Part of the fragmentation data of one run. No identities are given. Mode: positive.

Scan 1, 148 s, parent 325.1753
107.064:65 135.094:69 189.101:128 207.114:999 208.115:119 225.122:76 263.074:81 279.065:57 280.165:111 325.176:484

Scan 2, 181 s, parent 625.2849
140.071:46 148.076:43 182.081:46 287.139:82 477.992:54 540.006:151 558.018:48 622.028:999 623.032:271

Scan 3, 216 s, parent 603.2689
227.060:234 245.071:392 246.074:45 263.081:602 264.085:62 281.092:45 415.164:999 416.168:190 417.168:47

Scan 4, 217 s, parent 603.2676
227.059:275 245.071:499 246.077:51 263.081:608 264.086:59 281.093:48 415.165:999 416.167:185 417.170:78 433.173:52

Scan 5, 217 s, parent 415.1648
189.042:50 209.050:156 227.059:540 228.062:49 245.070:999 246.070:52 263.081:681 412.267:64 415.164:60

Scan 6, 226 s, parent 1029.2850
353.101:87 369.066:310 370.069:67 387.076:983 388.078:212 699.175:999 700.177:352 701.179:101

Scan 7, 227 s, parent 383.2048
84.082:58 135.080:48 208.097:44 295.150:57 323.150:46 364.216:48 365.191:85 380.256:68 381.188:143 383.204:999

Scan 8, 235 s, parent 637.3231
303.135:69 305.151:79 325.199:58 333.064:80 343.168:331 344.173:999 345.177:246 469.257:223 512.238:173 637.323:381

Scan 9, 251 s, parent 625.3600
301.155:55 343.166:62 344.174:179 468.250:430 469.254:141 540.007:158 593.334:345 594.338:113 622.029:999 623.031:244

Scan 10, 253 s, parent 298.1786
83.086:457 124.077:263 126.092:638 152.071:510 166.087:642 180.103:305 211.125:260 213.139:425 225.139:378 285.161:999

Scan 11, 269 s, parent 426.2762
118.087:166 122.096:112 126.092:78 144.103:82 272.154:108 300.182:100 301.192:999 302.195:205 312.218:82 426.276:414

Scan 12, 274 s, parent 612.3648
486.274:47 487.280:999 488.286:312 489.286:55 612.364:854

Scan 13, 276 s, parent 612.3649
180.103:298 262.103:72 265.119:71 308.186:74 323.182:73 351.220:80 487.282:941 488.284:281 609.317:76 612.366:999

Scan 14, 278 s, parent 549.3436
299.176:466 300.184:999 301.187:227 424.260:105 425.267:186 426.273:67 549.344:235

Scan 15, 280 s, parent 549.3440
299.177:444 300.184:999 301.187:219 424.260:100 425.269:195 426.271:125 547.340:53 549.345:205

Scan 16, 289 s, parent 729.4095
269.106:89 287.117:191 305.128:460 306.134:54 323.141:50 499.259:999 500.264:236 501.264:66 517.268:53

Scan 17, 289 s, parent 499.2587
251.097:91 269.108:474 287.117:700 288.120:86 305.128:999 306.130:179 323.140:90 386.270:185 404.280:136 499.259:138

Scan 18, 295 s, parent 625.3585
156.175:45 477.991:47 540.007:121 622.029:999 623.032:255

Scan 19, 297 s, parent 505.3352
101.061:18 119.085:12 137.098:16 269.092:12 386.281:13 404.279:18 502.311:16 502.352:12 503.313:28 505.335:999

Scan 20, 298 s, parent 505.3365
137.061:12 149.098:13 161.098:12 386.272:18 467.262:12 487.308:12 502.311:16 503.301:20 503.339:21 505.335:999

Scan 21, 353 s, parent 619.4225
331.955:119 351.959:134 393.971:280 413.978:144 415.968:139 455.989:162 475.994:227 477.990:358 540.007:999 558.015:270

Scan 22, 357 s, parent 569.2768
123.042:60 157.018:54 181.079:54 253.131:43 259.142:53 388.210:50 523.243:72 567.257:145 567.345:89 569.279:999

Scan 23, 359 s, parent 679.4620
163.075:99 271.207:67 323.149:96 352.239:77 437.192:91 641.412:63 676.405:76 676.482:70 677.401:350 679.464:999

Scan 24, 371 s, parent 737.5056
233.116:13 267.121:20 283.127:18 331.082:14 426.225:15 735.406:13 735.469:28 737.504:999

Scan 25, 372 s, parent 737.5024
209.078:17 223.093:12 325.168:14 383.180:14 395.155:15 437.195:16 494.107:13 735.395:21 735.449:17 737.503:999

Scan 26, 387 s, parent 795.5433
325.164:20 437.214:20 551.251:21 795.545:999

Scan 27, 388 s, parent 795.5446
119.088:13 137.057:15 395.207:13 467.239:15 792.451:20 793.441:13 795.545:999

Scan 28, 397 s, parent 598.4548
121.100:642 123.118:756 137.059:808 181.085:756 209.077:600 237.112:600 251.127:569 351.183:564 553.247:999 596.366:549

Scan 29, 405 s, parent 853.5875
119.086:17 183.076:18 235.128:24 237.116:20 285.148:17 389.158:17 851.459:27 853.589:999

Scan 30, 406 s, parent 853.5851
123.046:17 125.096:15 137.058:29 209.076:18 237.111:16 308.766:15 312.153:21 455.224:16 851.531:18 853.589:999

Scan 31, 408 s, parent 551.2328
123.042:35 209.079:32 479.240:34 492.234:34 523.235:34 524.246:37 548.304:41 548.797:32 549.356:37 551.231:999

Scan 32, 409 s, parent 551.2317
91.056:37 480.253:31 492.214:36 507.235:30 508.242:35 523.234:48 523.272:45 549.297:32 549.358:39 551.230:999

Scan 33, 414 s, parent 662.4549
123.044:22 135.077:15 247.205:19 617.384:15 619.402:21 659.428:23 662.455:999

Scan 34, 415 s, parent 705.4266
89.059:47 121.067:27 133.087:57 177.111:37 179.069:40 291.230:38 409.206:26 661.405:36 661.893:36 705.422:999

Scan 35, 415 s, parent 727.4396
121.065:35 124.085:27 133.085:60 177.113:45 179.067:27 247.208:58 295.125:22 491.301:29 724.511:24 727.436:999

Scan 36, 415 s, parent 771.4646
133.086:134 137.059:145 177.117:63 179.106:80 415.198:59 423.234:57 425.205:57 727.938:62 769.516:59 771.466:999

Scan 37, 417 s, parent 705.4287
177.112:34 195.102:37 211.093:36 233.122:36 399.323:45 496.270:29 661.910:30 702.515:37 703.382:36 705.420:999

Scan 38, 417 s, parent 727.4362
93.076:38 279.230:74 295.153:41 369.192:45 457.330:59 683.398:39 724.524:70 725.376:57 725.530:53 727.436:999

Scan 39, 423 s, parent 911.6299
469.233:21 909.592:26 911.632:999

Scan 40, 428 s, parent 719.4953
123.042:7 211.096:7 283.268:7 345.241:10 379.214:7 421.235:9 661.472:15 716.456:15 717.480:8 719.493:999

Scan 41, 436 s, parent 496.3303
123.042:78 179.067:85 179.106:76 193.091:58 235.131:85 237.110:84 321.240:116 355.219:107 373.225:64 496.332:999

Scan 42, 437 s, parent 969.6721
293.105:28 293.144:26 343.221:106 967.633:33 969.672:999

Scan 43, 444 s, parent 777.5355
123.043:11 149.099:6 157.123:6 193.090:7 309.171:6 321.246:7 323.145:7 385.190:7 477.358:7 777.536:999

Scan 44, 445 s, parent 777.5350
181.089:6 777.536:999

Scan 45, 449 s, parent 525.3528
117.092:29 181.083:37 193.085:38 209.080:54 235.139:63 237.112:42 351.185:36 523.305:45 525.352:999

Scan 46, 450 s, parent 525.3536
89.060:33 133.088:28 195.104:23 197.081:28 209.084:30 233.124:27 235.132:27 522.327:30 523.301:53 525.352:999

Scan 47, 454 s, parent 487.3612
109.100:24 133.102:25 137.060:26 179.109:27 209.079:56 485.344:25 487.363:999

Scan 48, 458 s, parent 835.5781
137.056:12 179.069:11 209.073:10 367.187:10 400.218:12 493.231:11 835.578:999

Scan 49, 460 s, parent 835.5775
181.085:5 235.130:5 257.159:5 271.113:5 833.401:5 833.520:7 835.577:999

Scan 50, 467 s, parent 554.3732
123.041:52 193.087:43 478.239:77 479.242:41 523.269:132 524.279:55 525.281:48 551.268:622 552.272:447 554.373:999

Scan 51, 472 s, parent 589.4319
95.085:49 123.081:70 165.050:48 195.106:48 209.085:56 237.115:57 329.162:53 554.371:65 587.368:51 589.431:999

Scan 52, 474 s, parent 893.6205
157.125:9 209.082:9 337.188:8 891.540:10 893.620:999

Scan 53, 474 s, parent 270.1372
195.093:292 196.100:554 203.107:261 204.113:208 210.115:168 211.120:174 218.093:225 230.095:174 231.120:164 240.125:999

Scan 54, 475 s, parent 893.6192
181.086:9 341.162:7 397.190:6 891.540:7 893.618:999

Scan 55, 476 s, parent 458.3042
107.088:78 121.065:66 123.042:115 137.055:96 139.077:55 147.120:48 237.115:45 455.223:60 455.351:48 458.305:999

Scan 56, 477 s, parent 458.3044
95.087:58 123.044:119 123.080:56 125.061:55 137.059:55 179.069:72 221.113:61 237.108:59 295.153:63 458.306:999

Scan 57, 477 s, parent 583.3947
177.114:17 207.100:21 209.079:33 223.096:21 293.137:17 295.154:17 339.141:22 581.273:28 581.338:20 583.393:999

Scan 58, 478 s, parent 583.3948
121.061:17 153.051:14 285.125:15 295.149:27 323.150:21 325.130:15 325.159:15 581.286:20 581.337:23 583.393:999

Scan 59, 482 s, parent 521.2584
433.198:10 449.272:44 462.242:58 463.249:15 492.220:15 493.260:31 494.271:11 506.233:9 519.264:224 521.256:999

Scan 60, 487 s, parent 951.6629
951.506:13 951.659:999 951.836:12

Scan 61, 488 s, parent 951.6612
950.965:11 951.491:11 951.662:999

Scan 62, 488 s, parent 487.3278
123.042:36 137.057:57 181.085:33 195.103:33 209.072:38 211.089:32 431.357:36 466.300:36 485.358:40 487.326:999

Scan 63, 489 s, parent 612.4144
123.042:35 163.076:23 193.086:29 195.102:38 209.078:21 253.107:23 283.118:27 337.172:27 351.156:25 612.414:999

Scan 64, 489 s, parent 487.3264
123.083:24 166.060:24 181.086:31 197.082:25 209.076:38 211.095:32 466.315:25 484.266:24 485.339:31 487.326:999

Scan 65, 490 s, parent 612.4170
81.069:15 123.044:35 137.056:24 193.084:28 209.079:19 223.094:15 237.113:17 251.126:19 610.286:16 612.415:999

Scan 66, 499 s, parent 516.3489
123.044:111 123.080:76 137.060:57 181.084:75 195.100:47 197.076:82 237.114:103 281.054:47 295.150:43 516.345:999

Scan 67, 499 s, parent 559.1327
123.043:127 181.089:63 211.095:54 223.098:58 301.215:99 357.070:79 501.358:54 539.251:56 557.311:55 559.131:999

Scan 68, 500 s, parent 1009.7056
1009.474:17 1009.703:999

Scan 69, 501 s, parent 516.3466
137.056:30 181.088:20 197.079:35 209.077:19 211.095:21 237.107:32 239.089:20 315.200:20 495.323:32 516.347:999

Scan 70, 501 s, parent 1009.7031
123.039:13 327.149:11 1009.705:999

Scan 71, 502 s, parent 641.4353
121.063:19 123.043:36 137.059:24 197.077:21 209.077:29 235.099:19 237.113:42 323.152:26 639.417:26 641.437:999

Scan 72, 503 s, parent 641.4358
123.041:30 182.129:14 195.103:16 197.081:23 211.098:16 235.130:17 295.156:19 325.165:18 639.421:15 641.437:999

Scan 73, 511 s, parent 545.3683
123.044:34 132.988:18 195.099:18 209.077:29 237.112:48 239.128:21 295.154:23 543.370:22 545.368:999

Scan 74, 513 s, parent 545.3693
155.070:13 181.085:16 209.081:12 295.151:12 297.124:12 487.382:13 524.343:18 524.846:12 543.387:16 545.370:999

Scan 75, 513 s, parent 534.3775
99.082:829 115.076:999 137.060:553 157.122:815 165.050:561 237.111:824 255.121:774 429.291:870 437.292:548 507.274:548

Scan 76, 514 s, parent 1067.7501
1067.615:30 1067.748:999

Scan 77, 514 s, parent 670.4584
123.042:39 137.059:18 181.085:39 193.087:20 195.099:15 209.080:27 237.117:28 269.139:15 325.166:16 670.459:999

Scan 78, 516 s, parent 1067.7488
137.057:17 157.122:22 501.145:14 1067.751:999

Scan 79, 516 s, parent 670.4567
123.042:22 137.060:25 195.103:25 197.082:15 209.073:16 237.108:19 323.155:18 351.184:17 367.183:15 670.458:999

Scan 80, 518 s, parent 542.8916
123.045:999 179.072:468 181.086:751 183.065:429 197.079:523 209.082:507 237.111:425 295.154:645 357.149:425 541.295:496

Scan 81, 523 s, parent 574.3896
123.041:21 124.045:18 181.084:30 195.102:17 197.081:23 223.098:17 237.110:36 311.149:19 323.146:19 574.389:999

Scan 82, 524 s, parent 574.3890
123.043:21 157.125:12 179.071:11 197.080:15 209.083:10 237.110:18 267.123:13 295.153:12 553.367:23 574.388:999

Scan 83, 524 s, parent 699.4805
123.040:28 137.059:34 211.096:40 237.110:28 265.111:29 267.123:27 325.160:30 389.253:27 397.188:33 699.478:999

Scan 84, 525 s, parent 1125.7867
223.094:33 267.121:26 409.229:25 815.022:42 1125.786:999

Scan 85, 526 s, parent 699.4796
123.043:45 138.064:21 181.085:22 195.095:20 267.121:23 293.132:23 295.154:21 323.140:20 697.451:20 699.479:999

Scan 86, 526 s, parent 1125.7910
123.044:17 271.118:18 1125.787:999

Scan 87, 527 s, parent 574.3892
121.063:8 123.043:13 137.061:9 195.100:10 209.119:8 239.126:8 293.175:10 553.355:13 554.366:12 574.389:999

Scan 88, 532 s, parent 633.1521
123.042:70 181.083:47 227.044:56 299.073:61 312.147:48 329.153:58 357.071:47 631.333:55 631.411:46 633.150:999

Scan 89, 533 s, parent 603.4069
121.065:25 123.042:63 125.025:23 181.082:45 209.083:35 237.114:43 295.161:29 582.390:32 601.453:44 603.410:999

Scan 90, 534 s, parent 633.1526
179.103:38 181.087:39 195.101:34 223.064:36 235.131:32 237.110:38 295.157:31 357.069:76 631.507:38 633.152:999

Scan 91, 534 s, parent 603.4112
123.044:15 137.058:13 153.051:11 179.108:12 181.083:11 197.082:12 209.076:30 235.134:11 600.045:11 603.409:999

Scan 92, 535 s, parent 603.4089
123.080:13 157.126:8 195.098:8 211.097:9 236.133:8 329.156:13 582.384:18 582.882:8 601.439:8 603.409:999

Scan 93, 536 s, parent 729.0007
123.042:64 195.098:27 197.079:39 237.108:35 295.151:27 311.150:36 397.182:31 439.209:26 727.473:40 728.999:999

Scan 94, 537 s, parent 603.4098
99.081:6 123.043:9 193.082:7 197.080:11 209.080:7 215.161:5 582.381:19 582.893:13 583.378:5 603.409:999

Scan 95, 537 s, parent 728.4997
123.043:30 195.103:14 197.080:40 237.114:26 295.153:20 311.157:17 325.158:16 381.192:24 425.210:16 728.500:999

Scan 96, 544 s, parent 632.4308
177.093:13 209.083:13 237.109:25 239.092:13 307.161:15 311.145:16 327.139:13 611.409:24 611.913:18 632.430:999

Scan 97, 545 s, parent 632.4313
123.041:22 177.087:11 181.084:11 211.095:16 237.111:21 291.159:13 311.147:16 611.909:11 612.418:13 632.431:999

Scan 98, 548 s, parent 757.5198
123.042:54 137.057:33 197.083:47 211.095:28 267.129:32 295.120:25 323.147:22 325.165:22 339.148:27 757.519:999

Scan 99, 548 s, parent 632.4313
123.042:10 157.125:8 195.100:9 209.077:7 223.100:7 237.112:12 611.407:16 611.910:8 629.391:8 632.431:999

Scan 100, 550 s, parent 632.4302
123.044:12 137.058:13 197.081:17 209.081:14 237.109:15 295.151:10 329.157:14 611.405:19 611.915:11 632.430:999

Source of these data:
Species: Ceratotherium simum simum
Instrument: maXis
Preparation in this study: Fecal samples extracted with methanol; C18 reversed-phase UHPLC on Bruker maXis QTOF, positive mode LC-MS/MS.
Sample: method: C18 UHPLC, Bruker maXis QTOF, positive mode; material: feces; extract: methanol
Title: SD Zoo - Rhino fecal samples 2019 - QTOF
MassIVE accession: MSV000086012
